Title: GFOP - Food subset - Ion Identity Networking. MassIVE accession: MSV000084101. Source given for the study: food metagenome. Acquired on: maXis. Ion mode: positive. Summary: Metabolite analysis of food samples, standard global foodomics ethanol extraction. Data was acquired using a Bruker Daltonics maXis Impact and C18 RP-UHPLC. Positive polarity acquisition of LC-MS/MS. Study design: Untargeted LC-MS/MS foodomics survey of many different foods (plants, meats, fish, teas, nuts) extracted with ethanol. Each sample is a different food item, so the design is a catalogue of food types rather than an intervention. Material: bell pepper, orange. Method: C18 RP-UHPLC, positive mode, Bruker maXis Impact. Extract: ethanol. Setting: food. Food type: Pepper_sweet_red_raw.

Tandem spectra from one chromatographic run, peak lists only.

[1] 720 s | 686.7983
strong (>30%): 686.798
medium (5-30%): 615.498 616.502
weak (<5%): 671.112 670.779 617.499 505.342 671.451 679.468 621.406

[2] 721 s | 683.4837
strong (>30%): 615.497 616.500
medium (5-30%): 617.500
weak (<5%): 671.117 671.454 90.979 681.417 117.094 670.788

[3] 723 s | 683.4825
strong (>30%): 615.497 616.501
medium (5-30%): 617.511 621.426 409.271 468.315 670.785 680.458 496.331 681.430 380.240 90.979 622.427 447.286

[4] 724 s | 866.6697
strong (>30%): 866.671
weak (<5%): 526.335 863.493 864.488

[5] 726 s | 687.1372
strong (>30%): 687.136
medium (5-30%): 685.434
weak (<5%): 616.502 615.495 389.242 467.311 496.337 525.857 409.274 563.358

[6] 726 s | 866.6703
strong (>30%): 866.670
weak (<5%): 863.492

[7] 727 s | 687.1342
strong (>30%): 687.136
medium (5-30%): 616.497 615.494 685.440
weak (<5%): 617.500 467.302 679.460 683.462

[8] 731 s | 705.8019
strong (>30%): 705.799
medium (5-30%): 641.519 690.457 690.134
weak (<5%): 690.809

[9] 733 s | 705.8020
strong (>30%): 705.801
weak (<5%): 690.128 690.473 641.521

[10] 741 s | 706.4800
strong (>30%): 706.485
weak (<5%): 389.251 563.383 607.387 641.495 481.305 438.300

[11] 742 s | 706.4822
strong (>30%): 706.482
weak (<5%): 505.333 157.123

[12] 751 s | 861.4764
strong (>30%): 861.477
medium (5-30%): 605.236 583.248
weak (<5%): 678.637 606.241 859.636 679.645 696.645

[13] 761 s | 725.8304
strong (>30%): 725.830
medium (5-30%): 685.433 148.999 686.428 723.513
weak (<5%): 723.441

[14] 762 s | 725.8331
strong (>30%): 725.832
medium (5-30%): 685.433 723.490 148.995 597.480

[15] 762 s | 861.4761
strong (>30%): 861.479
medium (5-30%): 605.244 583.261
weak (<5%): 678.651

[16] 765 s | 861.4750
strong (>30%): 861.477
medium (5-30%): 583.251
weak (<5%): 605.244 679.638 678.645

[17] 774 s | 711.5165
strong (>30%): 643.529 644.527
medium (5-30%): 645.536
weak (<5%): 90.980

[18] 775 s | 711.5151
strong (>30%): 643.526 644.532
medium (5-30%): 645.539

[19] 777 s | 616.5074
strong (>30%): 616.512
medium (5-30%): 599.506 598.502 580.489 121.104 109.099 558.011 600.503

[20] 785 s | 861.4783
strong (>30%): 861.478
medium (5-30%): 605.232 583.251
weak (<5%): 639.494 607.253 859.467 606.243 584.265 377.275 301.212 640.495 637.487 608.259 638.492 641.509 585.258 270.988 379.285

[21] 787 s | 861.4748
strong (>30%): 861.476
medium (5-30%): 583.254 605.240
weak (<5%): 639.497 607.250 584.256 637.478 606.243 270.985 641.508 638.486 859.459 230.995 313.272 375.247 377.264 608.254 603.282

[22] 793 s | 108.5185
strong (>30%): 97.010 57.938 106.015 101.950 99.950 102.954 72.938 96.010
medium (5-30%): 90.950 92.950 100.946 87.007
